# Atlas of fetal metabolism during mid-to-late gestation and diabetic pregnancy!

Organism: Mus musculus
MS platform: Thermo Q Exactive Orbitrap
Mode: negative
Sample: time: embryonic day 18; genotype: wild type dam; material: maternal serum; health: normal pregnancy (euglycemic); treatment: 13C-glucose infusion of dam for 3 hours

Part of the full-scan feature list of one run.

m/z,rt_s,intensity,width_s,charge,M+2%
189.0866,404,3.0e5,18,-,-
96.9941,404,2.4e5,24,-,-
252.9402,404,2.3e5,12,-,-
157.0553,404,2.0e5,12,-,-
288.9078,404,1.8e5,15,-,-
157.0870,404,1.8e5,18,-,-
329.9210,404,1.7e5,15,-,-
198.9528,404,1.5e5,12,-,-
96.9205,404,1.4e5,30,-,-
214.0475,404,1.3e5,12,-,-
311.9107,404,1.3e5,12,-,-
132.9447,404,1.3e5,12,-,-
258.9198,404,1.3e5,9,-,-
223.0668,404,1.3e5,18,-,-
211.9300,404,1.3e5,15,-,-
232.9233,404,1.1e5,12,-,-
132.0650,404,1.1e5,12,-,-
188.0915,404,9.1e4,18,-,-
285.0442,404,9.0e4,15,-,-
276.9306,404,8.7e4,12,-,-
80.9636,404,8.5e4,58,-,-
196.8322,404,8.0e4,24,-,-
650.1356,404,7.5e4,21,-,-
174.9453,404,7.5e4,12,-,-
201.0753,404,6.9e4,18,-,-
291.0825,404,6.7e4,12,-,-
287.9103,404,5.9e4,12,-,-
361.9729,404,5.9e4,15,-,-
194.8346,404,5.3e4,21,-,-
232.0678,404,5.0e4,12,-,-
320.0912,404,4.5e4,12,-,-
275.0970,404,4.5e4,15,-,-
286.0690,407,3.8e5,12,1,26
316.0790,407,3.3e5,15,-,-
158.0321,407,3.0e5,18,-,-
215.0631,407,2.9e5,15,-,-
96.9432,407,2.9e5,27,-,-
97.0027,407,2.5e5,12,-,-
96.9782,407,2.5e5,15,-,-
176.0081,407,2.4e5,12,-,-
154.0260,407,2.4e5,9,-,-
257.0534,407,2.3e5,18,-,-
152.8820,407,2.2e5,27,-,-
351.0560,407,2.2e5,15,-,-
170.8317,407,2.1e5,31,-,-
256.1123,407,2.1e5,18,-,-
348.0856,407,2.0e5,21,-,-
96.9715,407,2.0e5,27,-,-
253.1022,407,1.8e5,18,-,-
196.0629,407,1.8e5,33,-,-
150.8849,407,1.7e5,27,-,-
273.1002,407,1.7e5,18,-,-
304.0152,407,1.7e5,33,-,-
72.9416,407,1.6e5,15,-,-
146.0442,407,1.6e5,24,-,-
361.0055,407,1.6e5,21,-,-
318.0087,407,1.6e5,15,-,-
168.8347,407,1.6e5,24,-,-
282.0323,407,1.5e5,15,-,-
120.0108,407,1.5e5,18,-,-
285.1193,407,1.5e5,12,-,-
306.0115,407,1.4e5,30,-,-
140.0085,407,1.3e5,12,-,-
118.0152,407,1.3e5,18,-,-
313.0554,407,1.2e5,15,-,-
330.0180,407,1.2e5,15,-,-
332.0158,407,1.1e5,18,-,-
318.0761,407,1.1e5,15,-,-
362.9545,407,1.1e5,15,-,-
292.0893,407,1.1e5,12,-,-
162.0665,407,1.0e5,15,-,-
98.9390,407,1.0e5,27,-,-
368.0462,407,1.0e5,15,-,-
364.9517,407,1.0e5,15,-,-
118.0624,407,1.0e5,18,-,-
285.0603,407,9.7e4,15,-,-
70.9445,407,9.0e4,12,-,-
259.0504,407,8.6e4,21,-,-
366.0484,407,8.4e4,18,-,-
236.0762,407,7.9e4,15,-,-
322.0990,407,7.4e4,12,-,-
96.9626,407,7.2e4,24,-,-
96.9548,407,7.0e4,27,-,-
154.8791,407,6.2e4,27,-,-
194.0090,407,6.2e4,15,-,-
210.8407,407,6.1e4,24,-,-
301.0027,407,5.7e4,12,-,-
225.0642,407,5.3e4,12,-,-
363.9698,407,4.9e4,24,-,-
364.0329,407,4.9e4,15,-,-
218.9395,410,2.2e5,21,-,-
275.0529,410,1.7e5,21,-,-
157.0282,410,1.6e5,15,-,-
98.9543,410,1.4e5,18,-,-
220.9363,410,1.4e5,21,-,-
173.0075,410,1.3e5,76,-,-
325.0250,410,1.3e5,15,-,-
172.8286,410,1.3e5,24,-,-
98.9913,410,1.2e5,24,-,-
72.0076,410,1.1e5,18,-,-
